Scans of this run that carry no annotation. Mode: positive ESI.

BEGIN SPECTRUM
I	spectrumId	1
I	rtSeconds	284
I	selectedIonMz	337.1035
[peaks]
337.107 = 1000
230.156 = 490
277.983 = 490
280.182 = 392
157.080 = 386
235.949 = 359
299.137 = 359
300.862 = 359
278.129 = 346
151.010 = 333
232.911 = 333
244.170 = 327
225.137 = 320
266.082 = 320
329.175 = 320
239.231 = 301
85.100 = 274
334.837 = 261
80.946 = 255
277.212 = 255
240.907 = 248
256.910 = 229
320.259 = 229
302.140 = 216
275.094 = 190
321.231 = 190
179.055 = 52
END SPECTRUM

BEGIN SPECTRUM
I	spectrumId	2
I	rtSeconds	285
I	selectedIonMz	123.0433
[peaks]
88.022 = 1000
109.038 = 684
99.982 = 667
82.027 = 598
100.030 = 530
102.030 = 470
105.938 = 470
103.024 = 419
96.036 = 282
END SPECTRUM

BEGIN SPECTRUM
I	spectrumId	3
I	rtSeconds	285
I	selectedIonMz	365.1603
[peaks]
285.203 = 1000
286.211 = 298
145.015 = 172
285.250 = 156
155.147 = 153
219.061 = 140
221.966 = 135
244.151 = 123
285.125 = 119
141.148 = 114
276.153 = 114
365.156 = 107
99.077 = 105
215.165 = 98
237.252 = 93
341.208 = 88
301.183 = 84
264.217 = 81
349.149 = 79
115.075 = 77
349.256 = 74
288.772 = 63
217.927 = 53
276.739 = 44
END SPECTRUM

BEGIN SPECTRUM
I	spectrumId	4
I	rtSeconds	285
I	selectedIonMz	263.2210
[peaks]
133.083 = 1000
150.837 = 579
151.099 = 537
166.047 = 537
89.062 = 521
235.055 = 504
157.087 = 479
231.076 = 413
179.066 = 405
235.080 = 380
220.083 = 298
99.135 = 248
227.018 = 190
212.960 = 132
END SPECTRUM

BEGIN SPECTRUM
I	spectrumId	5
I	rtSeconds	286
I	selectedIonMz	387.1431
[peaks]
387.144 = 1000
330.200 = 365
142.935 = 327
359.239 = 322
157.082 = 308
168.044 = 298
314.070 = 293
264.932 = 279
365.168 = 221
364.891 = 216
117.093 = 212
347.120 = 212
310.991 = 197
345.266 = 62
276.150 = 58
END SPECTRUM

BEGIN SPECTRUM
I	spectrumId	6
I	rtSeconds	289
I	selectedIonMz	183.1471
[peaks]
159.968 = 1000
97.974 = 302
142.956 = 302
133.947 = 277
156.140 = 257
125.032 = 223
113.961 = 218
132.975 = 208
178.997 = 208
130.968 = 158
141.962 = 158
160.966 = 149
95.089 = 134
147.076 = 84
95.107 = 54
END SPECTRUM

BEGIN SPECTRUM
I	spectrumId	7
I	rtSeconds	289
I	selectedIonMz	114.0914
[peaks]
114.092 = 1000
75.027 = 149
END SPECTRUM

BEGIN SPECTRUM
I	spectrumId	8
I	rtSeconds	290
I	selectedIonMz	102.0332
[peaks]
88.022 = 1000
97.027 = 297
97.007 = 237
79.019 = 225
98.917 = 89
88.983 = 76
90.980 = 59
END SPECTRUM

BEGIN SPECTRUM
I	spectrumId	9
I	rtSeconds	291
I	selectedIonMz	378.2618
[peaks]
313.096 = 1000
332.111 = 788
331.107 = 690
279.218 = 628
295.101 = 531
224.127 = 504
354.117 = 487
301.066 = 451
118.039 = 425
195.120 = 416
250.086 = 407
252.200 = 389
226.111 = 381
349.138 = 381
273.152 = 363
372.138 = 363
336.130 = 327
378.265 = 319
313.200 = 301
230.947 = 292
294.968 = 292
207.094 = 248
172.942 = 212
253.082 = 142
313.127 = 106
END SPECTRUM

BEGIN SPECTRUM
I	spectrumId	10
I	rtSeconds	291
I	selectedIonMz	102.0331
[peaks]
79.017 = 1000
97.031 = 299
88.022 = 289
END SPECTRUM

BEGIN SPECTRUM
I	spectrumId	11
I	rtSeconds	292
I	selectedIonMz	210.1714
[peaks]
100.101 = 1000
192.113 = 346
91.045 = 281
193.012 = 247
146.029 = 202
194.110 = 202
195.122 = 202
191.056 = 175
95.082 = 160
133.083 = 156
138.132 = 156
165.145 = 152
175.095 = 141
205.117 = 87
END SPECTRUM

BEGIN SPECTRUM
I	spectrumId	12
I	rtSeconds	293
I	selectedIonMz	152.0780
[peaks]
116.001 = 1000
138.020 = 973
135.102 = 909
129.068 = 709
117.097 = 700
90.061 = 591
152.080 = 555
105.032 = 545
124.049 = 545
80.932 = 55
END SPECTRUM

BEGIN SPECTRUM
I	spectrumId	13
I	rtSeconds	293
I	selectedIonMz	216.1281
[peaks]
157.082 = 1000
177.023 = 833
105.058 = 789
199.206 = 767
174.950 = 678
155.103 = 633
200.981 = 567
214.116 = 567
179.178 = 389
197.015 = 233
END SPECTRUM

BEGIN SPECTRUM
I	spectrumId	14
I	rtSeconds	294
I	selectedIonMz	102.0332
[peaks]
88.023 = 1000
97.028 = 824
84.962 = 541
79.018 = 487
88.045 = 453
88.123 = 169
88.065 = 115
97.081 = 108
END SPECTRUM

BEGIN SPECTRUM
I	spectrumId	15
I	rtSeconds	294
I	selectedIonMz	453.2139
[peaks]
373.257 = 1000
374.261 = 193
351.295 = 84
339.993 = 81
432.768 = 78
367.866 = 77
261.053 = 75
315.142 = 73
375.265 = 70
373.662 = 67
210.081 = 66
371.804 = 64
159.014 = 58
351.217 = 58
368.332 = 55
230.859 = 54
378.957 = 54
235.089 = 53
329.136 = 51
371.053 = 50
303.087 = 48
378.268 = 48
239.967 = 44
373.735 = 42
370.074 = 41
391.202 = 40
359.202 = 36
437.050 = 31
END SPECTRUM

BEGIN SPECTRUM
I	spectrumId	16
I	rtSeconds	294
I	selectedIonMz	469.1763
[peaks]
469.174 = 1000
389.215 = 374
363.209 = 347
319.179 = 287
345.194 = 287
293.154 = 279
258.145 = 241
426.254 = 234
231.124 = 230
424.929 = 223
189.044 = 219
233.063 = 204
406.744 = 200
277.149 = 196
234.072 = 181
388.412 = 177
389.278 = 174
342.229 = 170
305.091 = 166
213.118 = 147
408.996 = 147
427.215 = 147
357.136 = 143
187.103 = 140
249.138 = 125
251.081 = 125
382.079 = 125
157.083 = 117
256.897 = 113
392.237 = 106
420.270 = 98
389.404 = 91
337.096 = 79
395.409 = 72
323.233 = 60
176.931 = 57
END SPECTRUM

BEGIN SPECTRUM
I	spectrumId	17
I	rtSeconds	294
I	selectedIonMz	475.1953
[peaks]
249.103 = 1000
80.946 = 985
239.828 = 912
195.061 = 838
279.142 = 809
245.150 = 750
414.236 = 750
422.306 = 735
376.939 = 721
133.081 = 706
313.190 = 691
341.230 = 632
395.243 = 632
396.303 = 632
395.299 = 603
445.146 = 603
443.278 = 529
475.193 = 529
355.237 = 485
356.249 = 382
202.033 = 368
473.338 = 338
473.152 = 279
429.025 = 265
END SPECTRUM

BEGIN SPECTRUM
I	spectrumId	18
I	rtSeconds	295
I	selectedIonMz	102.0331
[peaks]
88.023 = 1000
97.028 = 496
90.990 = 287
79.114 = 122
79.015 = 104
END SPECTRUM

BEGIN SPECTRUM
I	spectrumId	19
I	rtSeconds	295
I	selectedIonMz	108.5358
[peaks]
96.010 = 1000
90.944 = 487
99.970 = 436
END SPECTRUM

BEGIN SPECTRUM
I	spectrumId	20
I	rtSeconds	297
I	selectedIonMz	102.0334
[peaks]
79.019 = 1000
84.960 = 345
END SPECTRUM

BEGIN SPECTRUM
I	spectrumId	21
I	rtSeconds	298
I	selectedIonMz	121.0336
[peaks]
98.028 = 1000
88.026 = 903
79.017 = 764
84.959 = 708
111.040 = 431
END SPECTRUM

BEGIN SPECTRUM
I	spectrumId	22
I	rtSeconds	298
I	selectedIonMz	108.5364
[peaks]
98.512 = 1000
99.531 = 178
98.983 = 151
90.949 = 148
87.005 = 136
END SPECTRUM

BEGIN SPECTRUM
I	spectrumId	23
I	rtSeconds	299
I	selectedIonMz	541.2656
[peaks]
461.309 = 1000
462.312 = 262
463.316 = 156
440.352 = 101
386.471 = 82
432.135 = 82
463.345 = 74
538.389 = 72
507.483 = 70
456.362 = 68
461.514 = 68
278.196 = 67
451.967 = 67
339.986 = 64
395.994 = 63
503.153 = 62
395.480 = 61
519.006 = 59
225.155 = 58
231.025 = 58
521.085 = 58
365.978 = 53
500.926 = 53
262.900 = 52
424.847 = 50
484.396 = 50
527.120 = 48
458.367 = 47
516.073 = 47
254.973 = 46
286.965 = 46
442.487 = 45
460.771 = 45
378.934 = 44
420.853 = 44
329.114 = 40
END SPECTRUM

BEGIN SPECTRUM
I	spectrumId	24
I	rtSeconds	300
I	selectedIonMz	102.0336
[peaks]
99.532 = 1000
90.528 = 730
100.036 = 713
88.024 = 647
91.026 = 410
86.688 = 336
99.547 = 139
END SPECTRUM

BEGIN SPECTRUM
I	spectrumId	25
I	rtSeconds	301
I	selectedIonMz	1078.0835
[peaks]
157.085 = 1000
1022.572 = 181
158.086 = 178
747.008 = 172
230.068 = 163
916.565 = 155
942.623 = 149
382.288 = 146
342.984 = 132
978.518 = 123
430.785 = 120
487.223 = 120
983.107 = 120
399.909 = 117
1041.123 = 117
575.009 = 112
945.579 = 112
842.113 = 109
906.494 = 109
945.249 = 109
511.081 = 106
555.606 = 92
660.341 = 92
509.137 = 89
601.244 = 86
157.983 = 83
852.460 = 83
944.009 = 83
668.920 = 80
747.552 = 80
880.950 = 80
842.333 = 77
607.289 = 72
1024.665 = 72
246.805 = 60
572.095 = 54
END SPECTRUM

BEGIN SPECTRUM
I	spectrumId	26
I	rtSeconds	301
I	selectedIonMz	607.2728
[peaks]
607.277 = 1000
331.213 = 162
342.093 = 154
505.058 = 149
351.176 = 141
488.325 = 139
572.566 = 136
200.989 = 129
283.182 = 126
238.104 = 123
239.083 = 123
387.934 = 118
285.139 = 116
286.941 = 108
450.818 = 108
483.237 = 108
519.203 = 105
605.243 = 105
327.982 = 100
560.245 = 100
505.340 = 95
472.953 = 93
506.673 = 93
507.219 = 90
527.416 = 90
550.114 = 87
263.155 = 85
382.301 = 85
552.232 = 85
527.366 = 82
591.046 = 82
242.805 = 77
303.160 = 77
507.341 = 72
527.329 = 72
483.285 = 69
END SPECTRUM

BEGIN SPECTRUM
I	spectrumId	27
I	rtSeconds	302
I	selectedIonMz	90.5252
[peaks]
88.022 = 1000
79.026 = 569
87.081 = 267
END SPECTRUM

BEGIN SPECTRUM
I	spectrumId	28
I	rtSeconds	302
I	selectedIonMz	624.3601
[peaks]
544.403 = 1000
545.400 = 924
133.088 = 868
157.162 = 522
177.113 = 421
527.372 = 421
246.262 = 403
251.077 = 384
566.001 = 371
389.866 = 346
558.750 = 346
283.182 = 333
313.035 = 321
541.808 = 321
566.857 = 321
601.980 = 321
567.283 = 308
372.237 = 302
544.505 = 302
546.405 = 302
454.515 = 283
622.014 = 277
319.100 = 264
423.398 = 258
408.839 = 251
563.020 = 239
604.867 = 239
464.907 = 226
549.400 = 220
622.056 = 220
423.226 = 214
487.916 = 208
456.934 = 201
134.087 = 189
528.389 = 182
547.412 = 182
END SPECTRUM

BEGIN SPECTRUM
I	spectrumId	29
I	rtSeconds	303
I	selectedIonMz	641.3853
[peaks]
544.405 = 1000
549.366 = 458
545.415 = 426
314.207 = 384
527.375 = 374
597.968 = 374
82.027 = 358
268.985 = 332
337.235 = 326
405.834 = 316
237.117 = 300
161.115 = 274
462.723 = 268
425.109 = 258
398.411 = 253
311.188 = 247
456.977 = 237
639.250 = 237
201.192 = 226
221.131 = 226
442.131 = 226
577.395 = 226
177.109 = 221
439.344 = 221
543.299 = 221
486.880 = 216
547.408 = 216
540.864 = 205
377.163 = 200
437.050 = 200
246.215 = 179
381.939 = 179
176.960 = 168
545.108 = 168
537.495 = 158
412.712 = 137
END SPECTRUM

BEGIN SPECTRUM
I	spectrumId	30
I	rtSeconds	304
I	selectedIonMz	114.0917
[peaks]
114.091 = 1000
96.079 = 368
END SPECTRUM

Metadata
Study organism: Homo sapiens
Acquired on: maXis
Study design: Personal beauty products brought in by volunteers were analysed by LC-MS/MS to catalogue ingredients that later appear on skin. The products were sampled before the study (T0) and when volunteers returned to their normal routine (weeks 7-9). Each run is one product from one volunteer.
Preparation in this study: Products extracted in 50:50 ethanol/water, dried, resuspended with internal standards (fluconazole, amitriptyline); UPLC C18 column, maXis Q-TOF, positive ESI, data-dependent MS/MS, m/z 80-2000.
Method: UPLC-Q-TOF maXis positive mode
Material: personal beauty product
Project: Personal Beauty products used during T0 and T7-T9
